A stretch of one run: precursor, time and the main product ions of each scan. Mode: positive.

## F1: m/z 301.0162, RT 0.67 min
strong (>30%): 108.0694 185.0827 186.0903 221.0590
medium (5-30%): 107.0612 159.1129 169.0644 170.0714 187.0942 204.0335 206.0298 219.0428 222.0603 223.0556
weak (<5%): 109.0735 134.0727 142.0578 160.0867 180.0314 184.0770 195.0114 220.0474 224.0596 299.1473 299.2021

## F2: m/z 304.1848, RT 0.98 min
strong (>30%): 107.0618 159.1137 185.0815 186.0902 187.0917 223.0566
medium (5-30%): 105.0670 106.0465 108.0495 108.0692 111.0998 114.0940 132.1012 135.1226 136.0907 139.1276 145.1005 151.0782 157.1294 159.0784 164.0725 170.0647 181.0929 185.1639 186.1224 188.1091 206.0285 218.0290 219.1223 220.0766 221.0466 222.0642 226.1094 234.1816 243.1123 245.0393

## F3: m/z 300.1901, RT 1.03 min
strong (>30%): 185.0804 186.0898 187.0963 204.0318 221.0598
medium (5-30%): 98.0287 98.0659 100.9910 107.0616 108.0678 109.0707 112.0896 116.0728 128.9622 129.0390 133.0734 136.0577 144.0830 164.9854 168.0506 170.1313 184.0681 189.1214 205.0329 221.9711 223.0543 229.1612 234.0238 236.1480 238.0671 240.0925 248.9006 251.1542 255.0533 256.1649 282.1412

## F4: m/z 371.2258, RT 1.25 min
strong (>30%): 157.1345 187.1095
medium (5-30%): 114.0778 116.0778 117.0263 130.0465 130.0637 136.9719 141.0709 143.0658 152.0787 158.0991 158.9445 162.0621 166.0951 171.1125 178.9859 182.9729 183.1450 185.1279 195.1196 214.1108 218.1317 221.1069 227.0878 244.8837 250.1373 251.9924 275.1838 289.0842 290.1747 292.1250 294.7844 313.9347 331.2086 359.2498

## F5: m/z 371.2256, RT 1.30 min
strong (>30%): 187.1074
medium (5-30%): 82.0988 109.0851 113.9632 130.0597 131.0547 136.0708 150.0900 155.0840 157.1329 161.0661 162.9871 164.0979 176.0173 185.1673 185.8938 188.1061 189.1219 190.1346 198.1299 201.0834 207.9748 210.0727 211.1169 227.0868 231.0560 236.1477 241.1035 251.1444 254.1744 275.1476 283.1913 318.3384 324.9656 346.0365 357.1807

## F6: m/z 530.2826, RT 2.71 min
strong (>30%): 201.1285 215.1391 216.1423 229.1167
medium (5-30%): 115.9131 158.9772 172.0891 185.0945 187.1395 203.1076 213.1618 214.1313 215.1740 229.0933 231.0920 232.1057 248.9945 249.0509 263.1607 273.1258 273.1729 286.1473 300.0017 302.1672 303.1720 314.9747 319.1725 320.0325 330.2184 333.0563 344.2013 371.1414 387.2287 417.1816 436.1703 451.1208

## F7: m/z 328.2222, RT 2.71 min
strong (>30%): 120.0814 215.1379 229.1505
medium (5-30%): 81.9260 102.0484 110.0718 121.0843 124.0705 129.1015 130.0774 136.0751 142.0723 150.0706 159.0975 161.0516 165.0534 166.0107 175.0956 180.0300 181.1036 181.1314 190.0883 196.1345 196.1596 208.1167 212.1077 222.1113 226.8955 232.1390 234.1178 248.0638 270.1770 275.0785 285.1416 310.1042 326.1969

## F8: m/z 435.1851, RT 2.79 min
strong (>30%): 361.1474 435.1841
medium (5-30%): 101.1010 110.0714 111.0790 114.0504 120.0798 121.0669 126.0551 127.0037 129.0990 138.0608 161.0909 167.1038 187.1079 187.1428 199.1304 203.9699 205.0985 215.1395 223.0663 228.0868 233.0245 249.0042 270.9177 271.1697 287.1034 300.1330 315.1375 329.2082 339.8860 351.2257 362.1561 369.2008 370.1710 385.1160

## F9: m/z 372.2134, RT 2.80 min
strong (>30%): 110.0722 120.0817 123.0669 175.1179 208.1075 369.2231
medium (5-30%): 115.0888 129.1011 136.0760 140.0826 158.0962 159.0919 170.0630 181.0997 183.0889 198.0911 209.0956 210.0898 213.1177 215.1363 217.1305 223.0639 225.1096 230.1456 240.1400 247.1485 254.1641 255.1400 256.1498 272.1712 273.1306 310.1992 313.1610 352.1938 353.1959 370.2285

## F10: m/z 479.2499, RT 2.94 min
strong (>30%): 129.1054 155.0865 173.1303 182.0798 215.1367 279.1329 280.1347
medium (5-30%): 136.0761 145.0865 157.1314 170.0573 174.1366 180.1042 185.0908 188.7884 189.0846 212.1172 227.1275 228.1132 230.0718 233.0880 235.1146 251.0056 256.2032 257.0981 267.0766 271.1255 279.1680 285.2554 296.6950 299.0931 301.0972 341.2435 400.1285 409.4264 417.2188

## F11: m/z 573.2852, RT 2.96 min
strong (>30%): 187.1065 273.1182 274.1027
medium (5-30%): 129.0666 143.1185 169.1289 171.1460 181.0636 186.0837 187.1426 196.1480 210.0845 213.0811 216.0949 217.0835 228.0950 228.1322 240.1287 245.1073 258.1228 270.1459 301.0451 311.1404 316.1641 326.1405 327.0443 341.1830 344.1524 344.1968 345.1363 359.1928 359.2604 415.2290 438.7220 472.1996 570.1976

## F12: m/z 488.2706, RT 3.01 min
strong (>30%): 143.1179 171.1126 300.1568
medium (5-30%): 129.1021 133.1061 136.0700 159.0791 173.0876 189.1236 194.1094 195.0759 199.1048 200.1426 200.1692 201.1229 203.1005 212.0993 214.1400 229.1521 232.1427 235.0372 241.0776 254.1478 257.1525 258.1103 263.1054 282.1378 286.1425 310.1340 318.1668 336.1490 340.1493 354.1817 357.1727 486.1832 486.2554

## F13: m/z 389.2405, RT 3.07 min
strong (>30%): 136.0755 173.1283
medium (5-30%): 101.0734 116.0727 127.0483 129.1041 132.1009 137.0679 143.1168 154.0980 159.0972 159.1119 172.9977 174.1284 182.0818 186.1270 189.1266 192.0829 201.1192 209.9805 217.1077 222.0776 230.1264 232.1148 241.1252 249.1827 258.1476 271.1464 275.0455 277.1560 290.1580 294.9313 328.2070 329.1805 356.1259 387.1825

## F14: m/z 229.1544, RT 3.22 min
strong (>30%): 154.0649 181.0760 182.0788 199.0861
medium (5-30%): 97.9716 117.0576 128.0629 146.0607 155.0647 158.0927 169.0841 180.0643 183.0816 200.0895 209.0715 227.0785
weak (<5%): 98.9875 99.1022 106.0629 114.0991 127.0580 134.0680 135.8345 142.0335 152.0764 153.0240 153.0570 157.9888 159.0951 160.0517 162.0951 164.0744 168.0780 172.0970 179.0570 182.1172

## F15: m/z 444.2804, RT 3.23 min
strong (>30%): 129.0657 169.1335 186.1232 196.1434 197.1291 214.1541 215.1378 229.1563
medium (5-30%): 120.0790 129.1047 132.1052 136.0735 152.1063 155.1203 171.1530 180.1019 185.1639 194.0605 195.0365 198.1332 203.1393 218.1201 219.1363 224.1386 225.1266 226.1228 229.1192 230.0757 230.1602 234.1224 237.1250 242.1502 265.1147 295.1548 402.1174 426.2886

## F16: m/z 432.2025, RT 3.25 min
strong (>30%): 120.0832 159.0929 173.1280 201.1243 229.1186 432.2001
medium (5-30%): 109.0811 116.0712 136.0771 141.0678 141.1022 143.1219 164.0663 167.0716 171.1128 178.0867 183.1125 185.1609 186.1235 187.1093 187.1418 188.1433 200.1373 203.1407 209.0495 211.1134 216.1377 221.0896 221.1285 242.1556 243.1319 288.1472 300.1230 332.1513 355.1518 416.2651

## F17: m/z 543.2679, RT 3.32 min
strong (>30%): 110.0719 279.1341 439.1578
medium (5-30%): 111.0750 136.0785 138.0663 147.0737 157.0957 167.0927 182.0782 183.1573 186.1261 195.0863 199.1030 215.1381 217.0843 220.1052 228.1361 233.1317 237.1356 238.1488 280.1368 289.1433 302.1042 306.1171 318.1909 322.1522 336.2041 373.1335 393.2170 440.1582 477.2129 482.2015 510.1923 511.1927 524.2498

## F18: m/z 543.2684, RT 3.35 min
strong (>30%): 110.0723 279.1342
medium (5-30%): 195.0876 280.1360 324.1299 336.2041 337.2039 439.1566 440.1574 510.1938
weak (<5%): 138.0668 166.0584 167.0925 171.1503 182.0837 196.0924 199.1398 223.0811 229.1551 237.1327 265.1312 281.1374 292.2119 294.1528 302.0984 306.1213 318.1896 322.1535 325.1336 373.1369 393.2240 456.1810 482.2021 511.1984 522.2650 538.2247

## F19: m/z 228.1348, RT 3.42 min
strong (>30%): 154.0660 181.0767 199.0870
medium (5-30%): 155.0662 182.0800 200.0900 209.0717
weak (<5%): 127.0541 128.0527 130.0666 145.0647 153.0575 179.0620 180.0678

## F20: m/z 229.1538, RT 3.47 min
strong (>30%): 154.0662 181.0757 199.0866
medium (5-30%): 95.0911 130.0663 138.1307 143.0731 151.0389 155.0674 180.0701 182.0785 200.0900 209.0732 210.0692 213.0420 227.0799
weak (<5%): 93.0463 100.0205 106.0629 110.0694 115.0629 116.9899 118.9415 145.0652 149.0885 153.0547 154.0413 160.0794 169.0182 175.1561 177.0025 177.0421 189.1111 201.0952 211.9149 218.1173

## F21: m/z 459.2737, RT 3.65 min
strong (>30%): 169.1345 215.1399
medium (5-30%): 98.0623 120.0825 124.1135 129.1016 132.1045 136.0756 141.1049 143.0851 143.1181 144.1224 151.0652 153.0701 159.0944 170.1107 172.1172 173.0803 183.1086 185.1361 185.1793 187.1106 189.0873 195.0811 197.1326 201.1212 202.0944 217.1368 220.0903 227.0583 227.1794 230.1651 252.1003 282.1425 294.1248 457.2397

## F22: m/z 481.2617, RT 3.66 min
strong (>30%): 481.2640
medium (5-30%): 110.0757 120.0833 121.0816 129.1029 130.0538 136.0768 141.1034 147.1123 172.0667 173.1326 185.1617 187.1049 187.1446 200.0684 207.1116 215.1429 216.1025 217.0766 218.1322 244.1320 247.1477 248.1192 281.1151 284.1113 287.1360 288.2027 291.1434 297.1274 322.9591 346.1111 363.1606 391.2411 428.2060 438.1717 479.1924

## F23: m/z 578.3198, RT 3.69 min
strong (>30%): 279.1345
medium (5-30%): 183.1129 201.1247 254.1837 280.1362 281.1353 282.1805 294.1346 295.1579 378.2069
weak (<5%): 108.0436 120.0824 136.0762 156.0136 159.0775 169.1319 171.0766 171.1468 173.1307 176.1084 180.0962 182.0803 187.1065 199.1768 217.1441 229.1569 233.1273 235.1078 237.1607 285.0198 300.1800 331.1227 348.1482 352.1194 355.0697 364.1539

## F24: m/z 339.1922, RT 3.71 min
strong (>30%): 120.0821 136.0755 181.0979 196.0966
medium (5-30%): 106.8774 108.0808 121.0835 122.0592 126.0903 127.0735 132.0803 135.0921 137.0628 137.0825 141.1044 147.0857 150.0952 151.0750 159.1046 163.0867 164.0728 166.1238 177.1038 181.1321 182.0817 182.0982 183.1115 194.1172 197.0853 208.0470 210.0818 224.0509 229.1543 253.0854 267.1078 319.0489

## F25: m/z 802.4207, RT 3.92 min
strong (>30%): 802.4216
medium (5-30%): 113.0760 120.0826 155.0743 163.0345 167.0754 195.0755 226.1239 240.1022 255.1438 263.1384 287.1514 293.2340 306.1335 346.2219 364.1611 421.1703 421.3253 487.7299 492.5971 493.1311 494.8099 508.8270 509.2307 526.3091 534.6091 536.5781 544.6800 547.4205 571.3359 622.2949 639.3304 672.6849 688.3602 689.3503 755.9129

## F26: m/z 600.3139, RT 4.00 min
strong (>30%): 120.0819 172.0722 187.1057 229.1178 229.1491 240.1323 242.1508 244.1263 300.1601 409.2216 426.2458 427.2433
medium (5-30%): 127.0519 147.0786 155.0488 155.0711 157.1307 169.1331 173.1314 183.1107 185.1279 208.1064 227.1034 233.1651 235.1109 237.1404 245.1148 252.1350 268.1208 279.1427 286.1541 312.1674 337.1513 396.1752 400.1770 426.2951

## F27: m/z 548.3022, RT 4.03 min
strong (>30%): 120.0815 136.0753 187.1093 215.1378
medium (5-30%): 83.0454 110.0698 116.0747 143.1171 155.1189 171.1113 175.1051 180.0986 183.1451 187.1446 189.1194 201.1272 211.1439 216.1379 219.1523 226.1187 227.0983 230.1115 231.0654 247.1400 248.1470 266.1355 335.0330 344.1504 357.1398 377.1428 377.1838 403.1210 446.9134 484.2549 532.2104 535.2988

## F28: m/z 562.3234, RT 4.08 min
strong (>30%): 120.0822 157.0954 185.0914 215.1401 233.1678 261.1645 302.1736
medium (5-30%): 136.0788 158.1348 169.1324 173.1305 183.1112 185.1254 186.0874 187.1019 187.1399 201.1227 207.1150 210.1394 216.0967 216.1396 217.1360 219.1455 223.1041 229.1544 235.1718 257.1148 262.1160 284.1643 290.1455 294.1594 303.1716 309.2023 329.1751 392.2169 517.1945

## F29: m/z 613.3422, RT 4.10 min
strong (>30%): 613.3420
medium (5-30%): 120.0817 129.1063 136.0763 157.1362 169.1400 171.1156 187.0731 188.1450 201.1221 203.1389 213.0889 213.1585 214.1265 215.1368 229.1166 242.1424 272.1251 276.1129 287.0553 288.1185 298.1528 313.1866 314.1819 482.6909 611.3074
weak (<5%): 197.1287 229.1558 261.1209 274.1254 322.1397 332.6799 345.6751 411.1793 471.7570 611.8296

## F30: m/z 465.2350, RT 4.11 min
strong (>30%): 120.0819 129.1019 136.0764 166.0870 182.0845 183.1519 200.1416 201.1210 215.1392 235.1231 279.1689 285.1348 446.3259 447.3285
medium (5-30%): 110.0714 118.0849 123.0460 132.0849 132.1055 141.0666 143.1164 155.0795 156.0993 159.0788 164.0736 165.0559 173.1278 187.0737 217.1331 237.1296 240.1083 257.1426 286.1436 321.1317 323.1322 349.1676

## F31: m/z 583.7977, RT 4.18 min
strong (>30%): 120.0830 129.1028 143.1169 159.0908 173.1299 189.1246 199.1797 229.1191 229.1542 230.1634 251.1196 272.1552 298.2116 299.1708 343.1892 394.2111 446.1690
medium (5-30%): 102.0585 132.1011 157.1320 173.0982 185.1279 199.1088 199.2072 216.0986 227.0687 227.1723 230.1135 244.1325 273.1688 274.0775 386.1635 414.1643 425.2267 434.1640 552.3068

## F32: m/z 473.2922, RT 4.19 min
strong (>30%): 197.1273 210.1102 215.1405 229.1552 242.1497 243.1313
medium (5-30%): 104.0542 110.0813 132.1029 136.0750 137.0838 143.1214 147.0773 159.0907 166.0863 169.1348 173.1284 184.1501 185.1638 187.1062 187.1478 201.1252 211.1187 216.0966 228.1368 229.1212 237.1129 238.0886 241.0959 247.1088 272.1360 311.1367 355.2379 360.1987 410.1677 456.2032

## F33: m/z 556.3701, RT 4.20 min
strong (>30%): 199.1805 217.1180 227.1758
medium (5-30%): 120.0805 136.0774 137.0580 169.0964 184.1598 199.1051 215.1407 217.0673 218.1210 228.1750 229.1537 237.1139 330.2022
weak (<5%): 102.0543 156.1050 159.0749 171.1489 185.0951 187.1134 187.1445 197.1240 201.0908 203.1047 209.1008 227.1313 259.1096 262.1264 265.1195 266.1215 323.2156 340.2544 367.1290 538.2325

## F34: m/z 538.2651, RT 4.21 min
strong (>30%): 136.0755 188.0728 205.0979 368.1545
medium (5-30%): 109.0676 120.0804 137.0784 143.1173 146.0618 150.0339 159.0886 164.0757 171.1144 173.1311 206.0996 207.1109 227.1327 229.1211 229.1612 235.1061 239.1014 243.1035 249.1246 277.1559 279.1117 316.1326 321.1237 334.1701 351.1324 386.2685 396.1853 397.0689 422.1978 529.7064 535.2417 536.2477

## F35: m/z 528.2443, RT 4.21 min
strong (>30%): 120.0815 136.0800 159.0773 166.0865 177.1029 205.0956 215.1379 249.1278 263.1369 264.1414 286.1420 306.1423
medium (5-30%): 110.0758 130.1068 131.0842 143.1185 164.0726 166.0567 169.0952 171.1188 183.0831 183.1483 187.1055 197.1254 199.1840 203.1318 204.1153 214.1029 229.1533 235.1386 267.1291 281.1532 301.1939 329.1628 383.2189 415.1740

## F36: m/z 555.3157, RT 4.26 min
strong (>30%): 229.1550
medium (5-30%): 129.1018 155.0826 199.1805 217.1187 227.1009 227.1752 230.1572 231.1605 240.1353 284.1214 355.1596 412.1858
weak (<5%): 120.0792 127.0890 129.0674 136.0767 138.1288 155.1583 159.0907 166.0838 171.1121 183.1510 195.1131 228.1062 244.1268 266.1157 285.1301 301.1526 330.2023 395.1529 430.2029 454.2346 511.2496 513.2691 541.2563

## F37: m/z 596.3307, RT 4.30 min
strong (>30%): 129.1034 136.0755 157.0979 188.0705 205.0978 207.1125 228.1354 368.1611
medium (5-30%): 110.0751 120.0801 130.1072 137.0784 158.1002 159.0910 178.1355 183.1127 187.0857 189.0737 208.1176 223.1546 226.1514 229.1365 235.1085 248.1522 251.1497 279.1724 284.1384 346.2227 347.2238 361.2144 363.1985 364.2311 369.1628 391.2004 439.1999 458.2598

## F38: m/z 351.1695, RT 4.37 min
strong (>30%): 196.0953
medium (5-30%): 45.9547 85.0733 102.9718 118.0648 121.8308 131.0695 136.0747 140.1490 156.0828 157.1250 159.1044 160.1015 165.1457 168.1056 169.0776 173.1253 176.0326 183.0988 183.1499 201.0780 206.1465 212.1226 214.0771 219.1535 230.1649 232.0808 241.1276 242.1967 246.0883 255.1221 277.1155 303.1559 334.0936 349.2451 351.1741

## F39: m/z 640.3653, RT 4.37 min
strong (>30%): 183.1468 228.1298 229.1546
medium (5-30%): 110.0719 129.1056 155.0768 181.0818 187.1100 187.1467 196.0961 199.1042 205.0964 215.1391 243.1334 243.1535 244.1287 251.1500 267.1573 283.1003 286.1436 301.1201 313.1184 313.1490 328.2012 342.2036 343.1586 398.2254 400.1913 406.0871 407.0988 416.2146 455.3021 459.2277 553.1816 593.2321 615.8843

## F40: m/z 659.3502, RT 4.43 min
strong (>30%): 136.0751 148.0741 206.0954 215.1384 226.1519 228.0957 229.1532 231.1177 246.1125 299.1204 307.2164 333.1458 457.2468 493.3051
medium (5-30%): 120.0797 129.1025 171.1111 173.1307 175.0717 181.0987 186.1262 197.1264 227.1504 233.1633 241.0630 243.1095 250.1194 257.1266 327.2013 330.1833 357.1726 366.1465 412.2482 432.2140 469.2026 607.2120

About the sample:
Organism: Homo sapiens
Acquired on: maXis
Study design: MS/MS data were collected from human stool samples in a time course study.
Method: maXis instrument, MS/MS
Material: stool
Project: Human Stool Study from Human Stool
